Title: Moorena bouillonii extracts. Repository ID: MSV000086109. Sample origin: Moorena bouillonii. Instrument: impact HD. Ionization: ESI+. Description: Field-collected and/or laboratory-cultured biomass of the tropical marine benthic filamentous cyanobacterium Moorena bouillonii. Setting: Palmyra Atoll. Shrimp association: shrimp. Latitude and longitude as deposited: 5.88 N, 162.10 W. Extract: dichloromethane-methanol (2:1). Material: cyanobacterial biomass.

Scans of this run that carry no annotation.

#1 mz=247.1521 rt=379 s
mz <- c(107.0334, 124.0607, 125.0632, 148.0644, 165.0919)
intensity <- c(4, 100, 11, 21, 7)

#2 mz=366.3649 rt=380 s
mz <- c(284.2826, 285.2855, 366.3652)
intensity <- c(100, 17, 23)

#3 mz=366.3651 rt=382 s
mz <- c(284.2822, 285.2844, 366.3656)
intensity <- c(100, 14, 16)

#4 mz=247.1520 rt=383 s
mz <- c(107.0332, 124.0609, 125.0653, 148.0629, 165.0926, 189.0958)
intensity <- c(13, 100, 9, 21, 10, 4)

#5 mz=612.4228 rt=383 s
mz <- c(84.9977, 100.0826, 156.1157, 157.0646, 185.0606, 210.1324, 284.1741, 312.1701, 313.1759, 362.1852)
intensity <- c(31, 20, 23, 30, 46, 15, 14, 100, 14, 10)

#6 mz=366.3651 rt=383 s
mz <- c(284.2830, 285.2869, 366.3643)
intensity <- c(100, 17, 20)

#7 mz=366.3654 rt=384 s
mz <- c(284.2834, 285.2849, 366.3652)
intensity <- c(100, 20, 16)

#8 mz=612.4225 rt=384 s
mz <- c(84.9973, 100.0833, 156.1180, 157.0637, 185.0612, 210.1331, 284.1741, 299.0494, 312.1691, 313.1760)
intensity <- c(23, 30, 30, 20, 54, 25, 13, 8, 100, 21)

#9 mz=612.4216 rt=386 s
mz <- c(84.9986, 100.0827, 156.1165, 157.0639, 185.0642, 210.1293, 211.1350, 284.1724, 312.1695, 313.1768)
intensity <- c(33, 33, 38, 40, 27, 33, 14, 16, 100, 10)

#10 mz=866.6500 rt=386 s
mz <- c(100.0842, 155.0475, 156.1184, 183.0453, 210.1306, 239.2224, 339.2437, 340.2488, 566.4039, 567.4077)
intensity <- c(18, 19, 16, 15, 19, 17, 93, 14, 100, 36)

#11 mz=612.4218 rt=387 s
mz <- c(84.9967, 100.0830, 156.1153, 157.0634, 185.0611, 210.1328, 284.1763, 311.2477, 312.1702, 313.1752)
intensity <- c(34, 24, 24, 29, 46, 23, 10, 21, 100, 11)

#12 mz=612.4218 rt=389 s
mz <- c(84.9972, 100.0832, 156.1163, 157.0631, 185.0608, 210.1318, 284.1702, 311.2466, 312.1702, 313.1747)
intensity <- c(41, 40, 30, 38, 57, 26, 12, 15, 100, 12)

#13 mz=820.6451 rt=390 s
mz <- c(100.0829, 156.1160, 257.2120, 265.2394, 275.2232, 291.2185, 293.2350, 365.2986, 520.3970, 521.3996)
intensity <- c(40, 21, 13, 16, 19, 32, 43, 25, 100, 36)

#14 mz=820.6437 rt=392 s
mz <- c(100.0833, 156.1162, 265.2381, 275.2239, 291.2199, 293.2356, 365.2968, 518.3812, 520.3975, 521.4011)
intensity <- c(49, 29, 19, 26, 42, 52, 24, 26, 100, 41)

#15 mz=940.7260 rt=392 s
mz <- c(100.0834, 156.1158, 185.0630, 210.1317, 226.1272, 227.1353, 312.1693, 313.1732, 315.1562, 640.4801)
intensity <- c(9, 10, 11, 13, 12, 42, 100, 17, 6, 11)

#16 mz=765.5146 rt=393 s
mz <- c(311.2474, 495.2904, 496.2950, 509.3058, 559.2606, 619.2968, 765.5162)
intensity <- c(6, 67, 21, 6, 4, 5, 100)

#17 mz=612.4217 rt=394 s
mz <- c(84.9973, 100.0830, 156.1163, 157.0638, 158.0674, 185.0608, 210.1312, 284.1724, 312.1689, 313.1712)
intensity <- c(49, 35, 44, 40, 9, 59, 17, 12, 100, 25)

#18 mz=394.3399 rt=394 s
mz <- c(134.0718, 135.0729, 148.9989, 322.2434, 323.2480, 324.2536, 392.2754, 392.3264, 394.3398)
intensity <- c(10, 1, 1, 6, 4, 1, 1, 1, 100)

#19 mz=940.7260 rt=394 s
mz <- c(100.0832, 156.1149, 185.0611, 210.1311, 226.1278, 227.1353, 228.1376, 312.1697, 313.1735, 640.4805)
intensity <- c(10, 9, 10, 15, 14, 46, 8, 100, 20, 14)

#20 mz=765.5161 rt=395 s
mz <- c(185.0211, 311.2496, 473.3075, 495.2908, 496.2920, 497.2933, 509.3053, 765.5154)
intensity <- c(2, 4, 3, 52, 17, 3, 4, 100)

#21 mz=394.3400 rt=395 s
mz <- c(134.0716, 135.0744, 322.2417, 323.2511, 324.2523, 394.3401)
intensity <- c(14, 2, 6, 3, 1, 100)

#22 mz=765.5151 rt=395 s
mz <- c(145.0252, 311.2453, 495.2893, 496.2908, 497.2959, 509.3025, 765.5139)
intensity <- c(4, 6, 69, 16, 3, 7, 100)

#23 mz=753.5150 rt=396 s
mz <- c(311.2439, 473.3041, 495.2890, 496.2946, 497.3014, 750.5237, 751.5273, 753.5146)
intensity <- c(3, 3, 60, 15, 6, 7, 3, 100)

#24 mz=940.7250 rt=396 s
mz <- c(100.0830, 185.0620, 210.1321, 226.1267, 227.1350, 284.1723, 312.1691, 313.1720, 328.1651, 640.4786)
intensity <- c(15, 11, 12, 17, 54, 9, 100, 19, 8, 15)

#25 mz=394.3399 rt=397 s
mz <- c(134.0717, 135.0759, 322.2427, 323.2483, 324.2507, 394.3398)
intensity <- c(15, 1, 6, 4, 1, 100)

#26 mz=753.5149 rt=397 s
mz <- c(311.2499, 495.2915, 496.2912, 497.3015, 498.3131, 750.5261, 751.5294, 753.5142)
intensity <- c(7, 53, 13, 8, 2, 6, 4, 100)

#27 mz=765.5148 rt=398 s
mz <- c(394.3376, 495.2884, 496.2897, 497.2940, 509.3109, 510.3138, 619.3000, 762.7934, 763.5510, 765.5161)
intensity <- c(4, 56, 17, 6, 7, 4, 4, 3, 5, 100)

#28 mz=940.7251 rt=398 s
mz <- c(100.0828, 185.0604, 210.1313, 226.1275, 227.1353, 228.1391, 312.1692, 313.1707, 328.1661, 640.4774)
intensity <- c(15, 8, 21, 17, 41, 8, 100, 16, 12, 15)

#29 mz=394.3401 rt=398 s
mz <- c(134.0717, 135.0755, 322.2428, 323.2496, 324.2532, 394.3400)
intensity <- c(15, 1, 6, 4, 1, 100)

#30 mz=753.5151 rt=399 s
mz <- c(311.2469, 495.2897, 496.2914, 497.3053, 750.5200, 753.5137)
intensity <- c(6, 50, 12, 10, 5, 100)

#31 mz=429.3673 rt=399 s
mz <- c(137.0720, 149.0718, 163.0895, 165.0695, 166.0743, 177.0721, 191.0881, 205.1049, 219.1208, 429.3653)
intensity <- c(10, 8, 18, 100, 8, 14, 19, 14, 15, 16)

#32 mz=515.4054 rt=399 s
mz <- c(193.1010, 194.1041, 237.0939, 515.4061)
intensity <- c(100, 11, 17, 5)

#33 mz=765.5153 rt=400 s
mz <- c(210.1338, 284.8028, 311.2455, 312.2477, 394.3408, 495.2896, 496.2903, 509.3069, 763.7750, 765.5154)
intensity <- c(4, 3, 3, 3, 5, 58, 20, 14, 3, 100)

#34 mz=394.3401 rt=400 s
mz <- c(134.0718, 135.0749, 322.2428, 323.2483, 324.2524, 394.3401)
intensity <- c(17, 2, 6, 4, 1, 100)

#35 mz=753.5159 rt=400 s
mz <- c(311.2478, 495.2894, 496.2937, 497.3072, 498.3070, 750.5230, 753.5164)
intensity <- c(7, 62, 17, 13, 3, 4, 100)

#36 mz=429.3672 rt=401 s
mz <- c(137.0713, 149.0729, 163.0903, 165.0697, 166.0728, 177.0698, 191.0874, 205.1040, 219.1209, 429.3652)
intensity <- c(7, 15, 18, 100, 12, 15, 19, 13, 11, 15)

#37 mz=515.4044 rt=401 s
mz <- c(193.1006, 194.1044, 237.0952)
intensity <- c(100, 14, 14)

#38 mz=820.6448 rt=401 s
mz <- c(156.1152, 233.2109, 293.2354, 294.2386, 295.2426, 311.2463, 393.2941, 520.3962, 521.3994, 753.5132)
intensity <- c(6, 7, 100, 18, 5, 5, 6, 65, 29, 4)

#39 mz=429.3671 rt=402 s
mz <- c(149.0725, 163.0901, 165.0693, 166.0712, 175.0918, 177.0709, 191.0871, 205.1040, 219.1214, 429.3658)
intensity <- c(11, 16, 100, 10, 7, 17, 17, 17, 8, 12)

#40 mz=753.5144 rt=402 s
mz <- c(311.2480, 312.2495, 313.2640, 495.2907, 496.2939, 497.3059, 498.3098, 750.5265, 751.5195, 753.5157)
intensity <- c(6, 2, 3, 41, 15, 33, 9, 8, 3, 100)

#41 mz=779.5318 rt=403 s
mz <- c(223.0466, 299.0503, 355.0614, 356.0622, 357.0581, 359.0204, 371.0947, 495.2899, 496.2910, 779.5312)
intensity <- c(24, 33, 82, 26, 19, 28, 18, 63, 19, 100)

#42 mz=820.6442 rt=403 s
mz <- c(100.0827, 156.1156, 233.2087, 293.2364, 294.2403, 311.2493, 393.2929, 520.3972, 521.3998, 522.3990)
intensity <- c(5, 7, 6, 100, 20, 4, 8, 72, 33, 5)

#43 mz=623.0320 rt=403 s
mz <- c(331.9436, 393.9634, 413.9709, 415.9669, 455.9818, 475.9897, 477.9854, 540.0040, 558.0153, 623.0315)
intensity <- c(13, 22, 13, 12, 19, 21, 35, 91, 29, 100)

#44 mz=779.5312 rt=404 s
mz <- c(223.0472, 284.9975, 299.0503, 355.0616, 356.0614, 359.0202, 371.0929, 495.2895, 496.2927, 779.5309)
intensity <- c(16, 11, 23, 50, 17, 20, 13, 57, 21, 100)

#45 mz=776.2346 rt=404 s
mz <- c(223.0464, 299.0501, 311.2470, 355.0608, 356.0621, 357.0609, 359.0192, 371.0944, 429.0825, 495.2896)
intensity <- c(25, 33, 39, 69, 22, 18, 28, 24, 20, 100)

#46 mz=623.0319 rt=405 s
mz <- c(331.9438, 393.9638, 413.9715, 415.9658, 455.9829, 475.9893, 477.9853, 540.0037, 558.0149, 623.0317)
intensity <- c(11, 20, 13, 13, 19, 18, 34, 87, 29, 100)

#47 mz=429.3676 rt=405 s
mz <- c(149.0735, 163.0901, 165.0696, 166.0731, 175.0917, 177.0709, 191.0873, 205.1039, 219.1215, 429.3648)
intensity <- c(16, 19, 100, 11, 9, 20, 21, 16, 9, 14)

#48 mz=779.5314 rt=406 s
mz <- c(223.0476, 284.9957, 299.0487, 355.0613, 356.0624, 357.0587, 359.0192, 495.2898, 496.2934, 779.5308)
intensity <- c(13, 11, 20, 41, 14, 11, 15, 65, 23, 100)

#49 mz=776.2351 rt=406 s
mz <- c(223.0464, 284.9960, 299.0503, 311.2480, 355.0611, 356.0615, 359.0196, 371.0918, 429.0812, 495.2896)
intensity <- c(22, 19, 41, 38, 87, 33, 27, 21, 24, 100)

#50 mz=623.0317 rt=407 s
mz <- c(331.9448, 393.9641, 413.9710, 415.9667, 455.9825, 475.9902, 477.9857, 540.0043, 558.0157, 623.0319)
intensity <- c(12, 22, 14, 14, 19, 21, 36, 95, 32, 100)

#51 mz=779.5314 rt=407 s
mz <- c(223.0478, 299.0499, 355.0622, 356.0641, 357.0576, 359.0193, 371.0924, 495.2899, 496.2926, 779.5327)
intensity <- c(10, 11, 21, 9, 8, 10, 9, 70, 18, 100)

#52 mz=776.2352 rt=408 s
mz <- c(249.2084, 299.0533, 311.2472, 312.2504, 355.0627, 356.0631, 359.0190, 371.0940, 495.2908, 496.2921)
intensity <- c(8, 13, 40, 10, 19, 8, 9, 9, 100, 17)

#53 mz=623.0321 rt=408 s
mz <- c(393.9635, 413.9706, 415.9665, 455.9828, 475.9900, 477.9860, 540.0040, 541.0057, 558.0157, 623.0320)
intensity <- c(21, 14, 13, 19, 21, 36, 97, 11, 30, 100)

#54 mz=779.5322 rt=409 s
mz <- c(223.0490, 249.2056, 299.0505, 311.2483, 355.0608, 359.0186, 495.2908, 496.2936, 497.2966, 779.5306)
intensity <- c(4, 2, 4, 4, 6, 3, 62, 20, 5, 100)

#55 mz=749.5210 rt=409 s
mz <- c(210.1294, 311.2474, 312.2586, 495.2900, 496.2909, 497.2945, 745.7561, 746.7610, 747.7527, 749.5202)
intensity <- c(2, 2, 1, 19, 6, 3, 2, 2, 2, 100)

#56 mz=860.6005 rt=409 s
mz <- c(210.1311, 211.1356, 401.2570, 632.3885, 633.3901, 634.3973)
intensity <- c(89, 10, 5, 100, 37, 8)

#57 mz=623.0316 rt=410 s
mz <- c(331.9441, 393.9634, 413.9704, 415.9657, 455.9829, 475.9896, 477.9854, 540.0036, 558.0144, 623.0314)
intensity <- c(11, 20, 13, 11, 16, 20, 32, 89, 28, 100)

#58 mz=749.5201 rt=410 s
mz <- c(210.1306, 311.2463, 312.2480, 473.3044, 495.2901, 496.2934, 497.2972, 745.7322, 746.7554, 749.5195)
intensity <- c(1, 5, 1, 1, 25, 7, 2, 1, 3, 100)

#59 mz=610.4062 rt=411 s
mz <- c(84.9972, 100.0833, 156.1172, 157.0639, 185.0611, 210.1311, 211.1335, 284.1715, 312.1681)
intensity <- c(8, 10, 9, 7, 8, 100, 10, 6, 22)

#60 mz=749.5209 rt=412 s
mz <- c(210.1341, 311.2477, 312.2553, 313.2559, 495.2898, 496.2935, 745.7448, 746.7446, 747.7599, 749.5189)
intensity <- c(2, 5, 2, 1, 21, 8, 2, 4, 2, 100)

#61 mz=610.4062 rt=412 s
mz <- c(84.9971, 100.0828, 157.0640, 210.1314, 211.1339, 312.1708)
intensity <- c(5, 6, 4, 100, 17, 15)

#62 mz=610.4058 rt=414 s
mz <- c(84.9981, 100.0829, 156.1166, 157.0636, 185.0614, 210.1312, 211.1356, 312.1683)
intensity <- c(5, 12, 11, 5, 11, 100, 10, 28)

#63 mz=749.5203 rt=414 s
mz <- c(185.0224, 190.8855, 210.1288, 311.2461, 312.2561, 495.2904, 496.2935, 746.7565, 747.7582, 749.5204)
intensity <- c(1, 1, 2, 3, 2, 27, 7, 4, 2, 100)

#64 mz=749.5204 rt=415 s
mz <- c(156.1154, 311.2442, 495.2904, 496.2918, 497.2984, 625.6712, 745.7397, 746.7463, 747.7563, 749.5193)
intensity <- c(1, 3, 26, 7, 3, 2, 2, 5, 2, 100)

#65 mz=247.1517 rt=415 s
mz <- c(83.0297, 107.0316, 124.0613, 125.0660, 148.0639, 165.0926)
intensity <- c(11, 12, 100, 4, 24, 12)

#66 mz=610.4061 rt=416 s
mz <- c(84.9986, 100.0836, 156.1155, 185.0609, 210.1309, 211.1345, 312.1702, 607.2958)
intensity <- c(7, 10, 8, 10, 100, 11, 21, 5)

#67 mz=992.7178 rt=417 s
mz <- c(210.1295, 211.1354, 399.3003, 400.3046, 483.3246, 616.3857, 617.3876, 992.7166)
intensity <- c(4, 1, 5, 1, 1, 3, 1, 100)

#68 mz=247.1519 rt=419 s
mz <- c(107.0314, 124.0609, 125.0644, 148.0624, 165.0921)
intensity <- c(5, 100, 6, 13, 12)

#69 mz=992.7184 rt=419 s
mz <- c(190.8840, 210.1326, 302.8125, 399.3051, 400.3016, 489.2922, 616.3923, 617.3936, 989.6721, 992.7199)
intensity <- c(2, 4, 2, 7, 1, 1, 4, 2, 1, 100)

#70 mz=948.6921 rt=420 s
mz <- c(210.1294, 262.1260, 355.2715, 362.1870, 489.2898, 616.3945, 617.4033, 945.6649, 946.6845, 948.6904)
intensity <- c(2, 3, 3, 1, 2, 5, 2, 2, 2, 100)

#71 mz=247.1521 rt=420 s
mz <- c(124.0608, 148.0646, 165.0926)
intensity <- c(100, 16, 11)

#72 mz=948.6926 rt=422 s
mz <- c(210.1326, 262.1289, 355.2719, 362.1872, 489.2860, 616.3926, 617.3914, 822.6046, 946.6617, 948.6912)
intensity <- c(3, 2, 2, 1, 2, 4, 1, 1, 1, 100)

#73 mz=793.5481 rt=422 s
mz <- c(190.8818, 311.2460, 495.2896, 496.2920, 497.2958, 793.5471)
intensity <- c(4, 4, 62, 17, 3, 100)

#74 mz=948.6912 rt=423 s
mz <- c(210.1319, 262.1277, 355.2751, 362.1857, 489.2906, 490.2865, 616.3933, 617.3937, 946.6712, 948.6909)
intensity <- c(2, 3, 4, 2, 3, 1, 7, 1, 3, 100)

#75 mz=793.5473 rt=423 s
mz <- c(190.8812, 311.2468, 495.2894, 496.2927, 793.5472)
intensity <- c(3, 4, 56, 18, 100)

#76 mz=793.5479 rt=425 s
mz <- c(311.2486, 495.2893, 496.2913, 497.2950, 793.5472)
intensity <- c(4, 63, 19, 3, 100)

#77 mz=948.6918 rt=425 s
mz <- c(210.1307, 262.1266, 284.8014, 355.2732, 362.1815, 489.2952, 616.3931, 617.3978, 946.6771, 948.6920)
intensity <- c(3, 1, 1, 3, 2, 2, 5, 2, 4, 100)

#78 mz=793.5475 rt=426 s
mz <- c(311.2480, 495.2888, 496.2949, 497.2933, 793.5470)
intensity <- c(4, 64, 18, 4, 100)

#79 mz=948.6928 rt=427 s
mz <- c(210.1294, 262.1273, 355.2743, 362.1935, 489.2943, 616.3950, 617.4084, 793.5410, 946.6741, 948.6915)
intensity <- c(2, 4, 3, 1, 3, 5, 1, 1, 12, 100)

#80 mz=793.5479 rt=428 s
mz <- c(190.8846, 311.2453, 495.2895, 496.2924, 497.2977, 793.5474)
intensity <- c(3, 5, 66, 16, 3, 100)

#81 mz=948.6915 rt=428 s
mz <- c(210.1318, 262.1260, 355.2723, 489.2935, 616.3906, 617.4040, 946.6788, 948.6895)
intensity <- c(5, 6, 3, 2, 8, 3, 52, 100)

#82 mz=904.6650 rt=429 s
mz <- c(210.1302, 262.1300, 311.2423, 489.2889, 616.3938, 617.4011, 632.3902, 633.3932, 902.6514, 904.6630)
intensity <- c(4, 3, 2, 4, 4, 3, 4, 2, 2, 100)

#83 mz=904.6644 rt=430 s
mz <- c(210.1310, 262.1287, 311.2393, 362.1879, 489.2856, 616.3925, 617.3899, 632.3920, 633.3838, 904.6639)
intensity <- c(5, 6, 2, 4, 5, 6, 2, 2, 2, 100)

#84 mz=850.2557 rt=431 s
mz <- c(223.0468, 284.9964, 299.0496, 355.0612, 356.0617, 357.0581, 359.0197, 360.0210, 371.0921, 429.0818)
intensity <- c(20, 17, 29, 100, 37, 14, 34, 10, 33, 21)

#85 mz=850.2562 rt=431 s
mz <- c(223.0477, 284.9977, 299.0498, 355.0610, 356.0627, 357.0603, 359.0199, 371.0938, 372.0929, 429.0823)
intensity <- c(29, 19, 40, 100, 35, 22, 33, 38, 12, 24)

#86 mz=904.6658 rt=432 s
mz <- c(210.1270, 262.1265, 311.2456, 362.1870, 363.1928, 489.2901, 616.3945, 617.4036, 633.3885, 904.6645)
intensity <- c(1, 3, 2, 2, 1, 4, 4, 3, 2, 100)

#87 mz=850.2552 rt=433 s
mz <- c(223.0468, 284.9961, 299.0496, 355.0608, 356.0610, 357.0583, 359.0190, 360.0192, 371.0928, 429.0828)
intensity <- c(22, 17, 35, 100, 34, 18, 36, 10, 27, 19)

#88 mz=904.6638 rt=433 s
mz <- c(210.1339, 262.1282, 311.2454, 489.2907, 616.3930, 623.2462, 632.3865, 633.3887, 634.4019, 904.6633)
intensity <- c(3, 5, 2, 5, 5, 2, 2, 2, 2, 100)

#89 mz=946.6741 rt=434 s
mz <- c(210.1311, 262.1243, 362.1816, 474.2930, 489.2925, 616.3940, 617.4001, 668.2133, 946.6757)
intensity <- c(5, 5, 3, 2, 3, 8, 2, 3, 100)

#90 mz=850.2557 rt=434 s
mz <- c(223.0471, 284.9970, 299.0500, 355.0621, 356.0612, 357.0592, 359.0196, 371.0939, 372.0920, 429.0819)
intensity <- c(19, 24, 32, 100, 35, 18, 41, 35, 13, 26)

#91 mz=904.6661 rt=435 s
mz <- c(210.1314, 262.1287, 311.2511, 362.1892, 489.2977, 616.3929, 625.2635, 632.3889, 633.3925, 904.6628)
intensity <- c(6, 6, 3, 3, 3, 6, 3, 5, 4, 100)

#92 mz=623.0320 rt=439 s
mz <- c(393.9636, 413.9709, 415.9663, 455.9824, 475.9897, 477.9848, 540.0039, 541.0055, 558.0156, 623.0317)
intensity <- c(18, 12, 12, 16, 18, 28, 81, 9, 25, 100)

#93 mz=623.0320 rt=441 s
mz <- c(331.9437, 393.9639, 413.9705, 415.9662, 455.9825, 475.9907, 477.9853, 540.0042, 558.0145, 623.0316)
intensity <- c(10, 23, 13, 13, 18, 18, 34, 92, 27, 100)

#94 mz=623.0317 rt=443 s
mz <- c(393.9636, 413.9707, 415.9658, 455.9823, 475.9902, 477.9857, 540.0042, 541.0063, 558.0150, 623.0314)
intensity <- c(20, 13, 14, 17, 19, 34, 90, 10, 28, 100)

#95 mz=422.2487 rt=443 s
mz <- c(100.0837, 114.1005, 115.1034, 177.0682, 422.2478)
intensity <- c(11, 100, 7, 5, 19)

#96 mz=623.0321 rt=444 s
mz <- c(331.9440, 393.9629, 413.9704, 415.9661, 455.9818, 475.9905, 477.9850, 540.0039, 558.0148, 623.0314)
intensity <- c(12, 20, 12, 13, 17, 20, 33, 93, 28, 100)

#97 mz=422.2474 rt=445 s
mz <- c(100.0823, 114.1006, 115.1054, 121.0776, 160.1098, 196.9736, 237.0933, 363.1819, 422.2508)
intensity <- c(16, 100, 13, 5, 5, 5, 7, 5, 28)

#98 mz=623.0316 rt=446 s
mz <- c(331.9442, 393.9639, 413.9711, 415.9677, 455.9835, 475.9910, 477.9861, 540.0040, 558.0159, 623.0316)
intensity <- c(13, 21, 15, 13, 20, 22, 34, 98, 32, 100)

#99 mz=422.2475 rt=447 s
mz <- c(100.0839, 105.0411, 114.1006, 115.1073, 123.0591, 160.1124, 223.0802, 289.1339, 422.2448)
intensity <- c(7, 5, 100, 10, 5, 10, 6, 5, 37)

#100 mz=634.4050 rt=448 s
mz <- c(156.1173, 210.1323, 225.0574, 352.1661, 353.1666, 383.2483, 479.2747, 480.2701, 559.2659, 634.4036)
intensity <- c(6, 23, 43, 41, 8, 25, 33, 9, 7, 100)

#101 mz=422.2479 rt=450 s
mz <- c(100.0818, 114.1007, 115.1020, 160.1101, 163.0499, 422.2439)
intensity <- c(15, 100, 12, 7, 5, 12)

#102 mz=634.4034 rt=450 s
mz <- c(210.1301, 225.0580, 226.0597, 232.1182, 352.1639, 353.1706, 383.2473, 479.2700, 480.2705, 634.4045)
intensity <- c(20, 51, 8, 9, 58, 7, 37, 29, 7, 100)

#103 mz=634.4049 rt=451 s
mz <- c(210.1294, 225.0569, 226.0631, 232.1134, 352.1648, 383.2489, 384.2550, 479.2689, 480.2707, 634.4039)
intensity <- c(29, 57, 6, 9, 44, 64, 13, 30, 9, 100)

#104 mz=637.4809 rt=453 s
mz <- c(210.1295, 225.0563, 352.1641, 353.1673, 383.2466, 384.2490, 479.2690, 634.4069, 635.4101, 637.4796)
intensity <- c(13, 65, 53, 13, 81, 13, 24, 70, 33, 100)

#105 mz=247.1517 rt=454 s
mz <- c(107.0325, 124.0603, 125.0650, 148.0646, 165.0904)
intensity <- c(8, 100, 7, 19, 10)

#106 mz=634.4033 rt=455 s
mz <- c(210.1305, 225.0570, 232.1150, 352.1637, 353.1678, 383.2480, 384.2521, 479.2686, 480.2695, 634.4052)
intensity <- c(14, 60, 7, 56, 16, 53, 7, 21, 8, 100)

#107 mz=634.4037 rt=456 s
mz <- c(210.1318, 225.0571, 226.0624, 232.1173, 352.1631, 353.1648, 383.2483, 479.2703, 480.2743, 634.4020)
intensity <- c(24, 54, 5, 13, 44, 6, 14, 25, 7, 100)

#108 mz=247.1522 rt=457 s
mz <- c(107.0325, 124.0611, 148.0635, 165.0918)
intensity <- c(9, 100, 23, 11)

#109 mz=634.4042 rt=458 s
mz <- c(124.9964, 210.1308, 225.0567, 226.0603, 232.1175, 352.1653, 353.1653, 479.2669, 480.2769, 634.4035)
intensity <- c(5, 16, 50, 5, 9, 47, 6, 28, 6, 100)

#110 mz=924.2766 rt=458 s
mz <- c(223.0481, 299.0516, 355.0620, 356.0614, 357.0582, 359.0200, 371.0928, 372.0954, 429.0826, 430.0847)
intensity <- c(17, 31, 100, 34, 15, 35, 46, 13, 30, 16)

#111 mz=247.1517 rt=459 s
mz <- c(107.0321, 124.0609, 125.0630, 148.0627, 165.0907)
intensity <- c(12, 100, 10, 26, 11)

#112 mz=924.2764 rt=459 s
mz <- c(223.0475, 299.0504, 355.0615, 356.0619, 357.0593, 359.0203, 371.0921, 372.0938, 429.0819, 430.0831)
intensity <- c(16, 37, 100, 36, 22, 37, 47, 19, 32, 18)

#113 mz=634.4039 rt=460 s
mz <- c(156.1160, 210.1316, 225.0576, 232.1159, 352.1648, 353.1663, 355.2472, 479.2699, 480.2740, 634.4034)
intensity <- c(4, 17, 51, 10, 59, 11, 5, 30, 5, 100)

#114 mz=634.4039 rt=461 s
mz <- c(156.1176, 210.1316, 225.0581, 232.1114, 250.1336, 352.1655, 353.1670, 479.2708, 480.2766, 634.4055)
intensity <- c(6, 19, 57, 5, 4, 55, 9, 33, 9, 100)

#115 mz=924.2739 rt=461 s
mz <- c(223.0469, 284.9986, 299.0494, 355.0606, 356.0608, 357.0581, 359.0202, 371.0933, 429.0839, 445.1125)
intensity <- c(17, 17, 31, 100, 30, 16, 37, 38, 30, 14)

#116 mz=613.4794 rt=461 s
mz <- c(84.9972, 100.0833, 156.1157, 157.0651, 185.0624, 210.1312, 312.1683, 359.2484, 360.2485, 613.4796)
intensity <- c(5, 8, 7, 5, 8, 17, 21, 50, 15, 100)

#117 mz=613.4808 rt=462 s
mz <- c(84.9975, 100.0830, 156.1155, 185.0616, 210.1323, 312.1691, 359.2479, 360.2508, 361.2557, 613.4808)
intensity <- c(7, 5, 5, 8, 7, 15, 71, 14, 3, 100)

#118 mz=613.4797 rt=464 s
mz <- c(84.9978, 100.0835, 156.1136, 157.0640, 185.0608, 210.1317, 312.1696, 359.2478, 360.2502, 613.4807)
intensity <- c(7, 4, 4, 9, 8, 10, 17, 68, 17, 100)
